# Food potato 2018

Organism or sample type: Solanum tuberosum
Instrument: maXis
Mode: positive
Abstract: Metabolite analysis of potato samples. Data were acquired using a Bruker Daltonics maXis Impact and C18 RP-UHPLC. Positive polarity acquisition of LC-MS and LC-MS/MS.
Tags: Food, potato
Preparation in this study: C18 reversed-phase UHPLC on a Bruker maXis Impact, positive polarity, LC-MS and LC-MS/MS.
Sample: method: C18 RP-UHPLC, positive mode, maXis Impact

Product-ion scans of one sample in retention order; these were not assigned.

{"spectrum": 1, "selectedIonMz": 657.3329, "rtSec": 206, "mz_array": [84.0803,86.0957,120.0788,129.0993,136.0720,162.0517,177.0512,201.0498,202.0535,209.0876,226.1134,261.1495,323.0847,324.0877,325.0914,362.0941,458.1504,459.1532,486.1452,486.2456,486.7462,487.1481,502.2377,607.8101,636.3195,651.3226,651.6559,657.3333], "intensity_array": [6,4,6,19,4,4,4,36,6,5,7,3,100,21,4,7,19,4,30,7,4,9,5,3,4,4,5,16]}

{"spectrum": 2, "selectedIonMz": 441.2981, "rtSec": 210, "mz_array": [72.0807,86.0956,116.0684,185.1609,186.1641,213.1552,214.1581,229.1496,230.1525,326.2364], "intensity_array": [4,28,38,100,11,55,7,27,3,2]}

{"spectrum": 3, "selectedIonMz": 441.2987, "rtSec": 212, "mz_array": [72.0807,86.0957,116.0687,117.0718,185.1611,186.1643,213.1552,214.1585,229.1497,230.1538,326.2375], "intensity_array": [4,36,40,3,100,12,53,7,24,4,2]}

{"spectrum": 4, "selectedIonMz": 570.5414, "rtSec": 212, "mz_array": [84.0445,84.0801,86.0962,102.0534,110.0697,119.0475,120.0789,129.0996,130.0839,133.0585,136.0729,137.0758,147.1091,156.0982,183.1102,183.1455,201.1196,207.1083,227.0620,229.1147,233.0873,244.0861,251.0970,346.7067,350.2119,446.7276,447.2271,503.2656], "intensity_array": [5,5,11,4,5,5,17,13,6,6,100,11,8,5,16,4,40,5,4,4,5,4,6,4,4,11,6,4]}

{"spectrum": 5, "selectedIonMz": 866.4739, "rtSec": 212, "mz_array": [129.0997,147.0416,271.0544,293.0965,301.0650,863.4620,863.9651,864.4556,864.9683,866.4733], "intensity_array": [1,1,1,1,1,2,2,1,1,100]}

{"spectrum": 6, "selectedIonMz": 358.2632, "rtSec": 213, "mz_array": [86.0956,87.0983,129.0999,132.0986,199.1775,200.1801,227.1724,245.1811,246.1821], "intensity_array": [100,7,4,6,44,5,5,18,3]}

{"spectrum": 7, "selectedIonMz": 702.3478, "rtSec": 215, "mz_array": [129.0997,130.0475,147.0734,183.1454,185.0513,201.1202,202.0784,211.1399,213.0456,229.1134,230.0724,246.1396,276.1654,298.1323,310.0974,316.1440,326.1645,327.1240,327.1680,491.2501,502.2874,503.2892,555.2279,587.8140,588.3168,588.8181,590.3170,649.3510], "intensity_array": [41,19,44,48,19,10,15,17,13,11,75,18,16,11,10,10,100,34,16,13,21,9,17,51,36,12,12,13]}

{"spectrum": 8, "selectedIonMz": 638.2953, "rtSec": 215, "mz_array": [123.0421,129.0996,165.0517,177.0513,222.1080,223.1108,236.1237,293.1801,294.1829,310.2060,323.1075,396.2220,396.7231,456.2405,457.2361,458.2341,474.2509,475.2531,476.2557,638.2941], "intensity_array": [4,3,3,4,97,14,9,88,18,3,2,6,2,100,38,7,95,30,4,42]}

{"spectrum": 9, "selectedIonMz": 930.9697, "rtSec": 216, "mz_array": [120.0786,147.0415,199.1023,212.0985,217.1296,219.1302,245.1231,271.0536,281.1176,299.1281,346.1715,380.1859,398.1949,456.2403,562.2399,616.3192,617.3173,638.2919,808.4166,812.9045,813.4045,821.9099,822.4130,822.9151,857.4348,865.4239,928.4631,930.9716], "intensity_array": [8,7,5,10,9,9,7,13,6,12,6,5,9,6,7,35,15,8,7,5,5,11,12,6,6,8,7,100]}

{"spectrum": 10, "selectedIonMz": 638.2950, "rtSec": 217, "mz_array": [86.0956,120.0778,123.0420,129.0990,136.0731,140.0677,159.0889,165.0519,169.1306,177.0507,195.0706,203.0982,222.1081,223.1108,228.1301,236.1254,293.1798,294.1830,310.2070,323.1042,396.2219,396.7215,456.2403,457.2362,458.2383,474.2498,475.2527,638.2933], "intensity_array": [6,5,5,19,5,4,8,7,5,14,4,6,100,16,4,7,93,17,4,9,25,9,91,40,7,94,28,32]}

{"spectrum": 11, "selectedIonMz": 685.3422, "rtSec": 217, "mz_array": [86.0959,129.0991,136.0731,137.0752,147.0741,159.0870,177.0505,199.1775,200.0966,200.1338,227.1693,228.1298,233.0874,250.1138,261.0800,271.0579,278.1072,279.1112,295.1608,341.2132,346.1695,363.1949,374.1613,391.1897,392.1913,459.2502,476.2740,504.2722], "intensity_array": [7,11,29,3,6,3,6,9,4,6,5,7,13,15,11,5,100,18,4,2,6,3,3,40,9,4,3,4]}

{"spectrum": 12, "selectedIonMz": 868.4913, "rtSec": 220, "mz_array": [185.1614,213.1559,227.0995,556.3087,701.8223,702.3214,702.8261,758.8683,864.9486,865.4402,866.4738,868.4911], "intensity_array": [1,1,1,1,1,2,1,1,1,1,2,100]}

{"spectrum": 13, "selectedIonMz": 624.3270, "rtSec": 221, "mz_array": [86.0955,120.0786,129.1000,166.0832,183.1458,185.1613,187.1039,207.1086,213.1562,253.1130,326.1649,341.1394,358.1656,393.9619,448.2396,455.9766,456.2729,475.9848,477.9795,539.9946,558.0049,570.3129,571.3171,622.0167], "intensity_array": [3,8,5,13,2,7,4,3,3,13,7,2,3,2,4,2,2,3,5,11,4,6,2,100]}

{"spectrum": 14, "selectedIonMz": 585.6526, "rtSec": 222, "mz_array": [84.0796,86.0953,120.0790,129.0637,129.1001,136.0725,155.0805,166.0832,171.0734,171.1124,183.1436,185.1613,187.1043,189.0831,201.1168,207.1084,213.1554,217.0771,227.0989,229.1139,235.1034,253.1134,316.1547,330.1608,400.1799,427.2180,547.2864,572.2763], "intensity_array": [25,39,72,16,100,29,10,18,19,10,14,28,12,26,35,45,16,51,14,11,23,25,10,15,10,13,10,11]}

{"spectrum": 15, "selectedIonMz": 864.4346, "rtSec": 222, "mz_array": [86.0959,175.1130,185.1609,186.1649,199.1044,211.1404,213.1557,214.1590,227.0982,326.1648,326.2379,340.1794,385.2477,556.3082,557.3112,563.2090,651.3956,701.8204,702.3221,702.8215,703.3235,758.3605,758.8621,759.3640,792.7350,799.3916,862.4424,864.4400], "intensity_array": [10,8,53,9,18,7,100,12,56,30,21,10,14,16,7,7,7,94,66,37,9,34,29,17,9,12,24,35]}

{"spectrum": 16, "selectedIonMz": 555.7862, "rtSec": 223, "mz_array": [70.0661,84.0805,86.0956,110.0691,120.0791,129.0997,130.0848,130.1029,136.0719,147.1095,155.0795,173.1254,174.1290,199.0663,199.1033,201.1190,216.1275,227.0631,229.1146,276.1661,292.1609,310.1694,316.1468,427.2209,451.2357,493.2284,499.7605,500.2616], "intensity_array": [7,21,30,6,22,100,8,8,33,16,10,66,6,6,8,23,7,6,10,7,9,12,11,8,6,7,16,11]}

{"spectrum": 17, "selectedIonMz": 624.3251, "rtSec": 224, "mz_array": [393.9603,455.9768,475.9825,477.9782,539.9942,558.0037,622.0148], "intensity_array": [2,2,2,4,11,4,100]}

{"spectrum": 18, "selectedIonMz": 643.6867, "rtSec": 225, "mz_array": [70.0657,84.0800,86.0954,120.0780,129.0998,130.0468,147.0730,157.1303,183.1458,185.1243,185.1600,200.1339,201.1192,228.1655,229.1139,276.1655,298.1336,298.2053,316.1436,326.1653,358.1649,440.2031,491.2524,502.2887,570.3141,590.3167,640.3873,641.3431], "intensity_array": [10,17,48,17,100,21,40,49,12,67,10,14,24,11,16,19,14,27,11,26,14,11,17,19,11,12,10,10]}

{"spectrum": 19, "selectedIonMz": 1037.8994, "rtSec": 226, "mz_array": [110.0693,120.0780,130.0618,159.0874,175.1036,221.0985,249.0926,250.0955,292.1336,320.1281,435.1526,436.1556,987.3776,994.1256,994.3766,994.6248,994.8749,1018.8917,1019.1406,1019.3916,1019.6397,1033.1421,1033.3922,1033.6453,1033.8962,1034.1437,1034.3948,1037.8993], "intensity_array": [6,5,5,12,6,33,54,8,4,18,53,13,6,6,6,5,5,7,8,8,6,5,9,9,9,6,4,100]}

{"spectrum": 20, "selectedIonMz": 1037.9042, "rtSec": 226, "mz_array": [110.0700,120.0792,130.0634,159.0891,175.1042,176.0790,221.0992,222.1012,249.0940,250.0968,320.1291,435.1550,435.2137,436.1562,987.1299,987.3806,987.6343,994.3838,994.6329,1019.1470,1019.3976,1019.6476,1033.1456,1033.3986,1033.6505,1033.9023,1034.1476,1037.9045], "intensity_array": [8,9,8,17,8,6,50,7,81,12,30,79,6,17,6,6,5,6,7,8,8,6,6,10,10,9,7,100]}

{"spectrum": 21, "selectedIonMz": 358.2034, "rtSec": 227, "mz_array": [84.0805,86.0956,102.0546,110.0694,111.0727,114.0525,129.1008,143.1168,144.1199,155.0939,156.0739,157.0812,166.0574,176.1154,178.1295,195.0762,215.1346,223.1542,224.1730,234.1191,240.1310,251.1409,266.1525,269.1521], "intensity_array": [16,31,4,100,8,4,39,26,3,5,54,5,12,4,4,4,3,4,6,6,5,5,4,7]}

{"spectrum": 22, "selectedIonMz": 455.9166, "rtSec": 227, "mz_array": [70.0660,84.0805,86.0952,120.0790,121.0837,129.1006,130.1016,155.1174,185.1628,200.1342,213.1586,217.1296,218.1343,219.1455,228.1694,245.1245,245.1823,246.1285,247.1399,315.1623,328.2296,333.1714,344.1919,394.2024,404.2059,443.2497,446.2635,453.2067], "intensity_array": [15,16,5,100,9,84,5,8,15,12,7,100,17,34,7,67,7,10,28,6,9,15,16,6,7,5,5,7]}

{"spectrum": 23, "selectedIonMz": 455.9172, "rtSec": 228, "mz_array": [70.0665,84.0807,86.0956,120.0792,121.0826,129.1007,136.0754,183.1467,185.1614,200.1384,211.1424,213.1591,217.1303,218.1327,219.1451,228.1294,228.1668,245.1251,245.1823,246.1310,247.1392,248.1437,333.1700,344.1904,394.2099,424.3127,443.2511,453.2010], "intensity_array": [14,15,13,100,8,77,6,10,9,13,6,7,100,18,30,5,8,59,8,9,35,6,11,15,10,9,5,8]}

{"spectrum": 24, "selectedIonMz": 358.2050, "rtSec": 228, "mz_array": [84.0802,86.0955,102.0524,110.0700,111.0714,114.0498,129.1003,143.1156,155.0865,156.0751,166.0594,178.1273,197.1590,223.1496,224.1447,224.1761,234.1177,240.1292,243.1331,249.1321,251.1447,266.1575,269.1600], "intensity_array": [11,29,5,100,6,5,47,26,4,39,10,6,10,5,4,5,7,10,6,8,8,12,7]}

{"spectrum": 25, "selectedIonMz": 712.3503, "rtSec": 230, "mz_array": [70.0661,86.0957,110.0708,120.0793,129.0999,136.0745,173.1261,183.1106,183.1462,201.1208,230.0724,263.1349,264.1388,282.1775,300.1146,359.1137,363.7022,364.2028,377.6981,378.1997,434.2412,511.2496,529.2556,543.3008,543.8044,602.2343,617.3320,701.2944], "intensity_array": [5,6,8,8,9,3,12,7,4,13,4,100,18,4,3,3,3,3,6,3,4,3,3,8,4,4,3,3]}

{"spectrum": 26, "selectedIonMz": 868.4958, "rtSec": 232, "mz_array": [129.1010,147.0430,226.1515,378.3100,864.4613,865.4640,866.4758,868.4943], "intensity_array": [1,1,1,1,2,5,5,100]}

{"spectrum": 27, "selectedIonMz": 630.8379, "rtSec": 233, "mz_array": [86.0959,120.0794,129.1003,136.0732,157.0951,166.0841,183.1461,185.1616,201.1199,207.1106,253.1146,265.0819,270.1080,293.0761,293.2081,307.0909,323.0878,325.1029,326.1078,326.1663,351.0816,352.0849,358.1626,380.1084,448.7424,460.1668,486.1494,570.3195], "intensity_array": [15,16,21,10,12,18,7,9,8,6,15,4,10,12,4,14,13,63,7,8,100,15,6,9,5,8,14,8]}

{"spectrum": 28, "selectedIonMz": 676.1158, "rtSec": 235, "mz_array": [70.0665,86.0963,129.1008,136.0744,147.1116,183.1459,185.1624,186.1651,199.1050,200.1072,201.1201,211.1411,213.1566,214.1596,227.0991,228.1015,229.1136,235.1397,260.1924,326.1666,326.2411,340.1828,350.2128,429.7013,439.2500,594.5571,594.8059,595.0587], "intensity_array": [11,34,10,58,8,10,100,13,61,8,18,11,84,11,99,12,6,7,7,31,7,9,6,7,6,9,15,12]}

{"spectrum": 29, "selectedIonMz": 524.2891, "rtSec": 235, "mz_array": [85.0286,97.0280,120.0800,127.0364,129.0529,129.1006,145.0473,147.0638,263.1354,398.3365,399.3412,400.3422], "intensity_array": [5,3,3,3,6,3,6,4,5,100,27,4]}

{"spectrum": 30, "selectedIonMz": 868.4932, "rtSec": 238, "mz_array": [85.0285,114.0902,129.0529,147.0628,253.1917,850.4825,851.4853,866.4778,868.4930], "intensity_array": [1,1,2,1,3,1,1,30,100]}

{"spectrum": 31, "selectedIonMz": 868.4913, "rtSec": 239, "mz_array": [866.4756,868.4916], "intensity_array": [9,100]}

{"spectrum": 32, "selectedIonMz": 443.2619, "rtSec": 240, "mz_array": [85.0279,129.0524,398.3350,399.3384,400.3408], "intensity_array": [5,4,100,31,4]}

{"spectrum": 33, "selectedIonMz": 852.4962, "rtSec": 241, "mz_array": [850.4802,852.4969], "intensity_array": [15,100]}

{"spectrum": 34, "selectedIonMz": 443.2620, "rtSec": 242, "mz_array": [85.0287,129.0526,398.3345,399.3392,400.3416], "intensity_array": [3,3,100,30,4]}

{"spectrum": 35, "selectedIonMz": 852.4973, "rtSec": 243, "mz_array": [850.4810,852.4979], "intensity_array": [1,100]}

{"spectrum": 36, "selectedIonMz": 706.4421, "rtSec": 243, "mz_array": [120.0792,263.1330,704.4243,706.4410], "intensity_array": [1,1,1,100]}

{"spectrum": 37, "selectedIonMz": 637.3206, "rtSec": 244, "mz_array": [86.0949,120.0791,129.0995,136.0733,157.1303,177.0509,185.0872,185.1255,200.1369,217.1288,219.1427,245.1246,271.2001,308.0613,323.0815,325.1010,342.0873,344.1955,351.0802,352.0826,360.0986,486.1481,491.2581,504.1585,505.1544,532.3030,561.3094,631.3632], "intensity_array": [10,14,19,6,31,5,7,19,4,28,5,21,5,17,5,5,6,10,100,17,5,13,9,18,7,7,7,5]}

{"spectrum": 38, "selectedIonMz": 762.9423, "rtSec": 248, "mz_array": [86.0961,129.1014,141.1013,169.0948,173.1261,187.1417,201.1208,215.1359,245.1825,252.1303,253.1342,270.1410,365.2124,383.2238,412.2862,469.1976,496.3092,514.3168,515.3225,554.8147,590.3316,631.8503,632.3535,640.8575,641.3588,688.3924,688.8942,698.3786], "intensity_array": [46,20,16,42,64,41,22,30,42,100,13,63,20,25,13,12,13,68,26,12,11,32,23,29,22,24,18,11]}

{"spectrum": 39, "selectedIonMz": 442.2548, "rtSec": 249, "mz_array": [70.0648,71.0504,84.0809,85.0274,86.0971,120.0797,129.0564,129.1000,136.0736,218.1484,227.1033,391.2013,398.3370,399.3386], "intensity_array": [4,4,7,7,3,11,4,13,4,6,3,4,100,22]}

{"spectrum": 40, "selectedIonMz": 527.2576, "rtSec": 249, "mz_array": [70.0655,86.0962,110.0701,120.0793,121.0821,129.1008,166.0841,167.0859,173.1263,217.1311,245.1248,253.0898,265.1513,338.1778,365.6587,368.1149,414.1836,414.6833,422.1961,422.6989,453.2010,454.7039,465.7130,470.7245,496.2120,514.2418,522.2542,522.7573], "intensity_array": [5,9,29,100,9,5,44,4,33,24,12,17,4,13,5,10,8,4,7,4,4,5,5,7,5,5,8,4]}

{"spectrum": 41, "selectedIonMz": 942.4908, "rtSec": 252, "mz_array": [120.0794,129.1005,173.1261,201.1202,217.1309,218.1466,242.1830,245.1257,331.2292,344.1906,430.1885,478.2961,491.2612,580.2772,604.3412,654.3146,703.3434,703.8452,821.4839,822.4858,841.9325,842.4318,894.5121,895.5105,938.4991,939.5022,940.5062,942.4904], "intensity_array": [6,17,10,8,3,19,4,7,5,8,3,7,6,5,3,3,5,3,7,4,3,4,7,6,88,100,39,81]}

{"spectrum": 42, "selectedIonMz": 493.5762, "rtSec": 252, "mz_array": [70.0677,103.0551,110.0697,120.0793,121.0831,129.1002,136.0750,147.1121,164.1164,166.0604,166.0846,209.1363,217.1304,218.1352,219.1488,220.1028,233.1528,235.1054,237.1291,245.1244,253.0895,344.1967,352.1599,368.1212,393.2413,404.1806,422.2000,477.7128], "intensity_array": [6,6,44,100,6,15,8,8,6,32,28,17,55,8,7,14,7,6,21,21,15,7,6,5,5,8,6,7]}

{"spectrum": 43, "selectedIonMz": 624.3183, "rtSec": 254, "mz_array": [120.0791,129.1005,173.1262,201.1208,217.1305,218.1465,245.1247,247.1397,344.1921,393.9654,455.9822,475.9873,477.9832,491.2596,539.9982,558.0091,622.0206], "intensity_array": [3,6,8,2,4,3,6,2,4,3,2,3,5,2,11,5,100]}

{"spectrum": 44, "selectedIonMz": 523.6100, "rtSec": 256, "mz_array": [84.0805,86.0957,120.0786,129.1004,201.1217,217.0808,217.1299,218.1457,219.1454,226.1156,233.1610,240.1328,242.1848,244.1252,245.1252,246.1285,247.1397,272.1227,331.2299,344.1917,345.1969,355.1588,373.1653,391.1917,394.2071,470.1847,488.1929,491.2580], "intensity_array": [25,19,65,100,9,15,68,40,33,10,9,11,9,11,69,11,24,9,10,40,10,15,14,9,9,9,44,15]}

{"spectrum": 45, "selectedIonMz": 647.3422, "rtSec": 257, "mz_array": [70.0666,84.0810,86.0972,120.0799,129.1006,136.0733,166.0829,169.1302,199.1039,217.1304,235.1047,237.1192,245.1250,265.1516,344.1910,369.2563,470.3039,541.3732,569.3682,576.8037,585.8007,586.3028,586.8054,636.8219,637.3311,645.1025,645.3430,645.8408], "intensity_array": [18,25,14,100,75,38,46,16,14,55,12,18,44,23,15,17,15,13,21,15,68,52,15,15,13,19,39,16]}

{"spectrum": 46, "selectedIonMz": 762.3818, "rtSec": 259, "mz_array": [86.0960,120.0791,129.1018,147.1106,157.1314,158.1338,185.1259,186.1281,217.1304,227.0640,243.1294,245.1247,246.1794,314.1681,342.0897,344.1932,358.1563,360.0980,393.2439,429.1928,439.1425,463.2609,473.1783,491.2614,492.3090,544.2159,736.4286,737.4325], "intensity_array": [15,11,8,13,100,11,74,8,28,8,10,36,12,13,19,33,9,22,27,9,10,9,8,15,10,21,44,22]}

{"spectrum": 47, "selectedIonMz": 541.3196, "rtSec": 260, "mz_array": [84.0797,86.0969,120.0794,121.0813,129.1009,136.0702,201.1207,217.1300,218.1447,219.1460,233.1611,234.1624,242.1826,245.1247,246.1293,247.1402,261.1558,331.2285,344.1934,345.1969,394.2065,411.2444,411.7482,463.2671,464.2678,478.3031,491.2585,492.2657], "intensity_array": [6,19,100,6,48,7,7,68,26,17,55,11,5,77,14,20,7,5,59,13,9,18,11,9,8,10,24,6]}

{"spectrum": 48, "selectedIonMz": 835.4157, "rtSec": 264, "mz_array": [72.0816,86.0964,120.0798,129.1008,166.0843,173.1262,183.1110,201.1215,217.1302,219.1445,245.1248,246.1285,247.1390,265.1512,282.1776,316.1978,344.1928,345.1925,504.2748,509.2686,510.2725,573.2711,573.7684,629.8133,630.3083,703.3424,752.8764,753.3762], "intensity_array": [9,15,26,8,16,19,13,26,62,8,100,21,9,36,17,8,51,11,8,69,26,9,7,12,12,9,9,9]}

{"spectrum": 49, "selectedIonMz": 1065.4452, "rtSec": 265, "mz_array": [70.0662,86.0963,116.0693,120.0796,129.1010,136.0742,143.1153,157.0955,187.1415,215.1341,217.1293,245.1239,263.1362,360.1868,1029.6826,1036.4265,1036.6796,1036.9275,1037.1755,1037.4297,1058.6959,1060.6899,1060.9393,1061.1884,1061.4427,1061.6948,1061.9370,1065.4438], "intensity_array": [7,11,41,5,4,10,7,4,14,4,9,7,7,7,5,5,7,8,8,5,4,5,9,8,8,5,3,100]}

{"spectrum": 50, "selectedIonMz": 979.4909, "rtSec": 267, "mz_array": [86.0958,116.0695,120.0796,129.1014,163.0605,187.1415,211.1413,217.1311,218.1521,228.1313,229.1208,237.1194,241.0763,258.1081,263.1332,271.0527,284.1566,302.1599,315.1262,351.9605,357.1710,592.3499,622.0187,623.0181,624.0406,821.9440,822.4426,909.4979], "intensity_array": [9,27,14,15,6,14,6,11,6,9,6,6,9,11,6,5,5,7,7,6,5,5,100,23,5,6,7,5]}

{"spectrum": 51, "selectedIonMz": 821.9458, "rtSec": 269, "mz_array": [118.0850,120.0794,129.1005,165.1007,183.1103,185.1620,213.1568,229.1149,230.1147,247.1259,258.1046,276.1302,326.1664,357.1719,358.1609,375.1819,405.1714,455.2494,455.7516,470.2916,504.7833,505.2837,522.2471,584.3328,635.3374,763.4053,763.9109,821.9455], "intensity_array": [28,96,42,27,21,38,23,100,21,27,43,75,32,65,22,63,35,61,31,25,34,21,32,54,21,22,24,57]}
